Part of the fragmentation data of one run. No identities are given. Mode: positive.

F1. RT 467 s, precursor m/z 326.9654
310.237:4 309.163:100 308.241:11 297.094:8 291.276:4 284.970:4 281.174:24 271.194:5 269.164:7 257.112:9 256.095:5 253.212:5 251.040:52 233.133:16

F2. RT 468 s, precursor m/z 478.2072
460.057:45 418.995:66 418.168:9 402.961:16 400.985:37 396.896:25 388.158:15 378.886:100 360.875:25 358.145:8 284.900:39 266.890:33 149.059:14 133.064:13

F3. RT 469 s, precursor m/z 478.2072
469.866:9 469.202:8 461.956:18 461.185:90 460.103:100 454.929:9 448.266:18 447.157:11 443.170:44 436.834:93 432.285:7 425.222:7 401.233:7 293.045:17

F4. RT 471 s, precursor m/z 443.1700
426.156:8 425.126:73 413.199:27 401.828:12 397.235:4 383.247:7 309.065:100 293.065:18 291.046:22 279.098:14 162.984:13 158.900:17 133.011:10 119.047:37

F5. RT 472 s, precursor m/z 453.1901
453.187:100 435.330:2 396.898:6 378.887:26 360.877:7 284.900:9 269.129:1 266.890:6 245.151:6 227.213:2 221.150:2 210.184:2 137.096:2 119.085:2

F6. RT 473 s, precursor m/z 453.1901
443.710:6 436.955:33 436.137:31 435.148:100 423.242:17 418.233:10 417.213:9 412.128:11 411.324:5 409.132:9 407.222:13 397.117:14 379.329:7 339.075:18

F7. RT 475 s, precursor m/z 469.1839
460.905:12 452.193:40 451.177:100 439.280:14 434.305:13 433.180:10 427.478:8 425.339:10 423.249:15 409.127:8 383.055:47 374.994:8 355.123:57 235.168:9

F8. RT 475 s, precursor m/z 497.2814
497.278:100 474.870:24 461.059:8 460.953:10 441.216:25 419.994:7 403.865:11 401.988:7 398.891:17 380.882:54 362.870:13 286.894:7 209.117:13 184.071:8

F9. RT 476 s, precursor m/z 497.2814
488.494:13 480.869:12 480.202:100 479.196:99 473.901:20 467.304:14 462.176:9 461.233:11 455.816:72 441.218:21 437.167:9 383.188:8 210.051:12 209.101:12

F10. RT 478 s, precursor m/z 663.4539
654.561:37 646.209:80 645.291:100 633.462:22 628.359:24 620.343:16 619.299:14 607.398:73 603.278:19 601.494:14 565.504:22 551.301:13 529.217:12 528.121:18

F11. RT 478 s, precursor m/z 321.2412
321.239:100 302.269:4 279.193:14 251.161:78 233.150:3 227.070:5 221.151:13 209.114:11 181.083:4 169.083:5 151.072:7 146.982:2 122.081:2 121.028:2

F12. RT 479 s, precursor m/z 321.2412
304.063:10 303.150:26 293.167:2 291.256:6 279.160:8 275.188:3 251.128:100 221.126:4

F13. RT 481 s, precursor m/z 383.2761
365.169:4 337.219:5 313.151:50 291.180:2 269.750:5 269.144:100 247.126:11 209.075:26 165.052:28

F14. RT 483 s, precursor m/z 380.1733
351.198:9 315.227:11 310.204:19 309.203:95 299.017:64 266.177:13 265.177:100 242.953:11 233.153:17 228.885:10 198.962:9 180.981:31 167.067:14 123.117:12

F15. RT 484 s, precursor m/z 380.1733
363.091:100 362.289:18 361.272:3 298.096:3 280.959:10

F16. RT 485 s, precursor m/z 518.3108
509.898:68 507.272:14 501.273:100 500.288:76 488.279:20 483.278:30 477.974:28 476.929:24 472.226:14 455.156:20 442.131:75 431.233:12 418.242:9 315.147:10

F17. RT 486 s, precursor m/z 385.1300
341.065:5 271.177:5 270.175:36 269.172:22 263.045:5 248.170:8 247.167:5 220.972:23 210.119:9 209.114:14 202.962:9 166.093:43 166.080:9 165.088:100

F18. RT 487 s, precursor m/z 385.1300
367.197:6 314.157:8 313.171:3 302.995:100 271.159:2 270.140:15 269.126:8 248.115:2 220.926:12 210.039:3 209.046:3 166.027:3 165.010:4

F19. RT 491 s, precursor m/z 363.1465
344.976:47 317.208:8 307.109:31 293.171:8 293.086:7 281.172:11 269.080:6 251.046:100 249.146:8 233.150:19 191.106:9 151.072:17 139.072:6 121.029:6

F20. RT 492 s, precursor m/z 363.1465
346.170:11 345.099:100 335.211:7 329.045:6 327.069:28 317.221:12 307.106:77 303.112:6 293.079:14 281.120:7 265.255:6 251.002:8 247.032:26 148.958:7

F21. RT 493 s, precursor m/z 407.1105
407.111:63 325.033:100 281.043:7 242.954:59 198.965:25

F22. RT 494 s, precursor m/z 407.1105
398.884:4 398.052:8 390.136:13 389.192:60 371.177:6 363.068:8 361.213:6 351.188:5 347.233:3 336.937:4 324.999:100 293.124:4 273.118:4 242.916:5

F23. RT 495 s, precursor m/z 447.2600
431.091:34 430.174:11 429.178:25 413.206:15 401.223:5 327.075:19 309.155:7 295.147:9 279.095:22 251.112:7 151.010:27 132.985:8 126.969:5 119.033:100

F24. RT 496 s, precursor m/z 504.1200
496.010:2 495.039:3 492.426:3 487.248:100 486.409:13 485.274:3 469.247:7 431.308:7 421.969:2 385.212:2

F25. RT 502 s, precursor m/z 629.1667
612.187:3 611.324:7 574.239:3 573.130:100 493.106:7 449.147:10 393.077:32 342.390:3 341.286:5 180.991:3

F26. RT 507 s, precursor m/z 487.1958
478.108:15 470.276:33 469.207:79 468.308:7 459.156:7 457.156:11 451.222:9 443.341:8 441.281:17 400.222:7 371.273:9 303.227:8 279.144:7 119.026:100

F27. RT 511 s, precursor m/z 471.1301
454.218:21 453.226:100 452.263:8 441.317:44 435.308:8 425.251:12 411.242:10 401.268:25 385.081:17 381.294:11 371.234:19 357.186:9 251.142:8 119.048:12

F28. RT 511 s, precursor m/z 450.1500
450.152:31 394.089:100 393.085:38 338.027:58 337.023:45 261.995:7 260.992:42 163.015:2 147.116:4 120.088:3 119.086:5 108.043:2

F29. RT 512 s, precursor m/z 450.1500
433.207:13 432.200:3 394.085:100 393.072:37

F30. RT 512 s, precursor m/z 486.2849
469.150:65 468.238:53 462.938:37 390.242:80 372.231:56 281.298:28 263.045:66 261.131:36 157.898:26 146.872:26 135.080:37 134.107:29 119.085:100 102.127:29

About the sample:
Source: Homo sapiens
Acquired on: LTQ Orbitrap Velos
Preparation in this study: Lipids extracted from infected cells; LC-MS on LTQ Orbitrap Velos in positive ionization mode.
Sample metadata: dose: MOI 5; method: lipidomics, positive ionization, LTQ Orbitrap Velos; treatment: icSARS-CoV delta ORF6 mutant infection; strain: 2B4; time: 12 h post-infection; material: cells
Study: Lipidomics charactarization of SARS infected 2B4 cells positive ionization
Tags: proteomics
